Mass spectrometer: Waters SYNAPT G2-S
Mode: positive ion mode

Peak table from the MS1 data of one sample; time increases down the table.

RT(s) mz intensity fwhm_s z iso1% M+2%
427 180.112 3.3e2 2 - - -
427 159.115 3.0e2 1 - - -
427 199.181 2.6e2 2 - - -
428 429.086 4.3e2 1 - - -
428 235.168 4.3e2 1 - - -
428 504.103 2.5e2 1 - - -
428 133.064 2.8e2 3 - - -
428 93.070 2.8e2 1 - - -
428 150.027 3.8e2 1 - - -
429 220.177 3.9e2 1 - - -
429 187.127 3.5e2 2 - - -
429 504.108 2.7e2 2 - - -
429 371.109 3.0e2 1 - - -
429 91.054 2.8e2 3 - - -
429 503.101 2.7e2 1 - - -
429 136.021 2.8e2 1 - - -
430 105.070 3.7e2 1 - - -
430 251.124 3.5e2 1 - - -
431 519.137 3.5e2 1 - - -
431 280.095 3.5e2 1 - - -
431 505.103 2.6e2 1 - - -
431 159.117 3.7e2 3 - - -
431 133.064 2.9e2 1 - - -
431 429.089 4.0e2 1 - - -
432 162.100 3.4e2 1 - - -
432 163.074 3.1e2 2 - - -
432 199.182 2.9e2 1 - - -
432 187.127 3.1e2 1 - - -
432 123.044 2.8e2 1 - - -
432 505.100 2.9e2 1 - - -
432 158.096 4.1e2 1 - - -
432 121.029 2.4e2 2 - - -
433 163.074 3.0e2 1 - - -
433 105.034 4.0e2 1 - - -
433 280.098 2.9e2 1 - - -
434 179.065 2.9e2 4 - - -
434 159.117 3.7e2 1 - - -
434 145.100 2.4e2 1 - - -
434 177.091 2.4e2 2 - - -
434 205.157 2.6e2 3 - - -
